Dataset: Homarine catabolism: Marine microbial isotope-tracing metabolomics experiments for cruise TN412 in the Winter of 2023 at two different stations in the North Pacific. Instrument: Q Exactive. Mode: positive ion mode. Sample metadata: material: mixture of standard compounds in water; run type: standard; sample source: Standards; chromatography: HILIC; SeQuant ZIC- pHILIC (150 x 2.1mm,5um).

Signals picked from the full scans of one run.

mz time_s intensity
130.086 116 2.9e5
113.110 116 2.2e5
88.076 118 3.8e5
246.134 120 2.3e6
119.071 120 5.3e5
280.176 121 2.6e6
117.055 121 6.2e5
203.092 121 5.9e5
252.144 121 3.4e5
257.100 121 2.5e5
80.050 122 6.0e5
74.061 123 3.4e5
113.110 123 2.5e5
101.060 124 2.5e6
264.144 125 2.0e6
236.113 125 1.4e6
219.086 125 7.8e5
241.068 125 4.0e5
115.039 125 3.5e5
102.092 126 5.4e5
114.092 127 6.7e5
115.039 127 4.7e5
133.050 127 2.9e5
278.160 130 6.1e6
85.029 130 4.2e6
131.070 130 2.8e6
148.097 130 1.7e6
176.128 130 7.1e5
255.084 130 3.7e5
334.150 132 2.2e6
306.118 132 1.3e6
322.186 132 5.4e5
204.087 132 2.9e5
118.032 135 5.3e6
90.038 135 3.2e6
223.200 136 1.1e6
318.155 136 7.5e5
248.113 137 4.3e6
276.144 137 3.0e6
231.086 137 1.5e6
290.123 137 8.4e5
113.060 137 7.7e5
213.076 137 3.0e5
120.081 137 2.4e5
264.144 138 1.4e7
85.029 138 9.4e6
134.081 138 6.2e6
117.055 138 4.4e6
247.167 138 2.2e6
241.068 138 1.9e6
236.113 138 1.9e6
120.066 138 1.4e6
124.087 138 1.2e6
191.029 138 5.0e5
129.055 138 4.8e5
162.113 138 4.3e5
192.991 138 4.1e5
336.111 138 4.0e5
101.024 138 3.9e5
292.176 138 2.2e5
239.139 139 1.6e6
288.108 139 2.5e5
217.160 139 2.4e5
221.185 139 8.6e5
298.097 140 5.6e6
136.062 140 4.1e5
234.097 142 3.3e5
115.076 142 2.7e5
87.045 143 7.9e6
211.058 143 1.2e6
103.039 143 1.0e6
104.071 143 9.6e5
171.065 143 8.2e5
128.071 143 2.3e5
206.102 144 1.1e7
234.134 144 5.7e6
189.076 144 3.4e6
234.918 145 2.4e5
128.954 146 1.6e6
220.082 150 1.4e6
248.113 152 6.0e5
144.982 172 4.7e5
102.092 172 3.8e5
287.062 172 3.2e5
127.050 179 1.0e6
114.092 180 4.6e5
95.086 190 5.7e6
88.076 192 3.0e5
141.079 206 4.4e5
140.082 207 3.6e7
81.045 210 4.4e5
113.110 215 2.5e5
93.070 221 5.5e5
166.123 222 8.0e7
121.065 222 1.5e7
118.065 222 2.5e6
103.055 222 1.6e6
91.055 222 1.3e6
167.120 222 3.1e5
527.208 222 2.4e5
